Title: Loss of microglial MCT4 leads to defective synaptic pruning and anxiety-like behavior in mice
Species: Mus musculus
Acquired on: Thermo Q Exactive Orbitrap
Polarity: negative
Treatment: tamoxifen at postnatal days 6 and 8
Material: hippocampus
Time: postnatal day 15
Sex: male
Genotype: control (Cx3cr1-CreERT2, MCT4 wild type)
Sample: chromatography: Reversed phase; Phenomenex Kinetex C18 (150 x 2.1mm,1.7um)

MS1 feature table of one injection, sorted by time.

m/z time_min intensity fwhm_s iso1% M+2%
164.082 2.35 4.3e3 4 - -
243.100 2.35 4.0e3 4 - -
239.068 2.35 3.9e3 3 - -
255.087 2.35 3.3e3 4 - -
525.200 2.35 7.0e3 25 - -
228.088 2.35 5.0e3 7 - -
119.035 2.36 2.9e4 23 - -
227.068 2.36 7.3e3 23 - -
347.262 2.36 6.5e3 34 - -
145.038 2.36 6.1e3 3 - -
174.066 2.36 5.1e3 21 - -
173.057 2.36 4.7e3 6 - -
264.100 2.36 4.6e3 5 - -
191.093 2.36 4.5e3 27 - -
241.108 2.36 4.4e3 4 - -
172.070 2.36 4.3e3 9 - -
122.071 2.36 3.9e3 4 - -
225.185 2.37 4.4e4 3 16 -
171.041 2.37 7.3e3 7 - -
451.292 2.38 8.0e3 40 - -
251.105 2.38 5.4e3 5 - -
622.541 2.38 5.0e3 5 - -
149.993 2.38 4.5e3 14 - -
362.282 2.38 4.0e3 4 - -
222.078 2.38 4.0e3 5 - -
117.019 2.39 8.3e4 8 - -
103.016 2.39 4.0e4 7 - -
107.011 2.39 3.6e4 8 - -
186.041 2.39 2.9e4 6 - -
131.011 2.39 1.9e4 3 - -
144.030 2.39 1.8e4 6 - -
197.057 2.39 1.6e4 8 - -
82.016 2.39 1.5e4 4 - -
183.041 2.39 1.3e4 12 - -
363.184 2.39 1.0e4 17 - -
373.277 2.39 1.0e4 29 - -
100.014 2.39 8.6e3 6 - -
152.045 2.39 8.5e3 11 - -
119.047 2.39 8.4e3 21 - -
174.030 2.39 7.8e3 14 - -
207.042 2.39 7.4e3 7 - -
521.390 2.39 7.4e3 44 - -
201.041 2.39 7.1e3 6 - -
99.990 2.39 6.4e3 6 - -
118.014 2.39 6.3e3 7 - -
215.068 2.39 5.5e3 3 - -
266.116 2.39 5.1e3 15 - -
404.328 2.39 5.0e3 13 - -
200.021 2.39 4.9e3 6 - -
151.061 2.39 4.9e3 6 - -
187.037 2.39 4.8e3 5 - -
223.028 2.40 8.8e4 2 - -
165.040 2.40 7.3e4 2 - -
301.217 2.40 5.9e4 1 - -
769.502 2.40 1.4e4 3 65 -
149.009 2.40 1.3e4 5 - -
97.578 2.40 3.4e3 4 - -
377.290 2.41 4.1e4 45 - -
251.201 2.41 2.3e4 2 - -
375.313 2.41 8.5e3 17 - -
450.296 2.41 7.5e3 42 - -
795.518 2.41 6.4e3 2 - -
179.056 2.41 5.4e3 17 - -
470.260 2.41 5.4e4 21 22 -
111.018 2.41 2.1e4 8 - -
79.016 2.41 1.5e4 6 - -
214.073 2.41 1.0e4 21 - -
189.041 2.41 1.0e4 11 - -
109.998 2.41 8.0e3 6 - -
429.213 2.41 7.8e3 9 - -
105.008 2.41 7.0e3 4 - -
115.029 2.41 6.4e3 4 - -
100.002 2.41 6.3e3 6 - -
191.057 2.41 6.0e3 13 - -
214.036 2.41 5.8e3 4 - -
466.309 2.41 4.4e3 9 - -
229.084 2.41 4.3e3 16 - -
230.104 2.41 4.0e3 4 - -
213.185 2.42 2.6e4 4 - -
297.243 2.42 1.8e4 8 - -
116.024 2.43 9.9e4 6 7 -
69.008 2.43 5.6e4 8 - -
106.016 2.43 1.0e4 19 - -
160.038 2.43 5.8e3 4 - -
524.278 2.44 2.1e4 4 - -
187.097 2.44 1.4e4 2 - -
162.030 2.44 1.1e4 12 - -
180.033 2.44 1.0e4 4 - -
390.285 2.44 8.5e3 7 - -
614.357 2.44 7.8e3 18 - -
597.367 2.44 6.1e3 30 - -
93.824 2.44 3.8e3 15 - -
598.496 2.44 3.7e3 3 - -
377.299 2.45 3.7e4 45 - -
128.011 2.45 2.0e4 3 - -
156.019 2.45 6.4e3 4 - -
170.035 2.45 4.1e3 3 - -
155.070 2.45 3.5e3 8 - -
251.201 2.45 5.2e4 2 - -
256.236 2.45 6.4e3 29 - -
125.899 2.45 5.2e3 11 - -
365.206 2.46 5.2e4 1 - -
121.028 2.46 2.4e4 10 - -
180.033 2.46 1.1e4 2 - -
389.253 2.46 6.3e3 7 - -
277.217 2.47 1.1e5 2 15 -
171.102 2.47 3.4e4 2 - -
375.318 2.47 1.0e4 34 - -
106.043 2.47 9.5e3 11 - -
521.219 2.47 5.3e3 4 - -
255.087 2.47 4.1e3 4 - -
239.201 2.48 3.1e4 2 - -
146.046 2.48 2.9e4 2 - -
184.025 2.48 1.8e4 2 - -
169.038 2.48 1.0e4 13 - -
239.105 2.48 8.7e3 21 - -
155.023 2.48 8.0e3 4 - -
129.044 2.48 6.5e3 16 - -
238.084 2.48 4.6e3 5 - -
164.082 2.48 4.2e3 5 - -
157.086 2.49 1.4e4 3 - -
612.385 2.49 7.2e3 39 - -
390.277 2.49 4.2e3 4 - -
642.573 2.49 4.0e3 5 - -
552.273 2.49 5.6e4 3 26 -
554.346 2.49 2.9e4 13 - -
738.508 2.49 2.8e4 26 - -
540.330 2.49 1.1e4 16 - -
378.292 2.49 1.1e4 25 - -
786.507 2.49 6.3e3 21 - -
116.932 2.49 5.6e3 4 - -
539.325 2.49 5.2e3 14 - -
481.301 2.49 4.2e3 3 - -
750.540 2.49 3.5e3 3 - -
121.028 2.50 2.8e4 4 - -
273.134 2.50 4.1e3 2 - -
555.349 2.52 7.5e3 29 - -
389.350 2.52 7.0e3 21 - -
844.605 2.52 4.6e3 4 - -
393.286 2.52 4.2e3 3 - -
97.578 2.52 4.1e3 4 - -
704.568 2.52 3.9e3 3 - -
110.043 2.52 3.9e3 2 - -
99.018 2.54 1.1e5 5 - -
100.998 2.54 7.1e4 3 - -
97.003 2.54 5.1e4 3 - -
94.003 2.54 4.7e4 3 - -
80.000 2.54 4.3e4 5 - -
107.011 2.54 3.6e4 5 - -
65.997 2.54 3.6e4 5 - -
138.029 2.54 2.9e4 3 - -
121.014 2.54 2.5e4 4 - -
109.003 2.54 2.3e4 3 - -
106.003 2.54 2.3e4 12 - -
98.011 2.54 1.7e4 4 - -
109.998 2.54 1.3e4 3 - -
146.022 2.54 9.4e3 3 - -
100.002 2.54 8.4e3 9 - -
148.033 2.54 8.2e3 6 - -
75.808 2.55 7.5e4 2 - -
777.625 2.55 5.9e4 2 61 -
763.511 2.55 1.8e4 24 - -
385.235 2.55 1.5e4 1 - -
241.072 2.55 6.4e3 6 - -
197.082 2.55 6.0e3 35 - -
229.084 2.55 5.3e3 6 - -
878.495 2.55 5.1e3 4 - -
569.328 2.55 4.9e3 4 - -
315.145 2.55 4.6e3 6 - -
125.059 2.55 4.4e3 5 - -
115.002 2.55 4.4e3 7 - -
243.123 2.55 3.5e3 6 - -
886.552 2.56 6.7e4 5 30 -
480.309 2.56 1.6e4 25 - -
429.213 2.56 1.0e4 2 - -
239.092 2.56 6.0e3 8 - -
485.271 2.56 5.4e3 6 - -
172.051 2.56 4.2e3 3 - -
228.088 2.56 4.0e3 7 - -
117.019 2.56 8.6e4 2 - -
102.008 2.56 4.6e4 3 - -
121.998 2.56 2.4e4 5 - -
79.029 2.56 1.8e4 5 - -
209.057 2.56 1.0e4 6 - -
126.029 2.56 7.3e3 6 - -
112.998 2.56 6.8e3 5 - -
527.253 2.57 8.0e3 37 - -
121.028 2.58 4.0e4 4 - -
500.278 2.58 3.1e4 5 32 -
375.261 2.58 4.3e3 5 - -
390.301 2.59 2.1e4 4 - -
661.489 2.59 1.2e4 3 - -
724.528 2.59 7.2e3 27 - -
125.023 2.59 6.9e3 13 - -
141.019 2.60 8.3e4 4 - -
142.015 2.60 2.4e4 5 - -
128.011 2.60 2.0e4 4 - -
154.027 2.60 7.8e3 6 - -
207.042 2.60 7.4e3 5 - -
121.022 2.60 6.4e3 6 - -
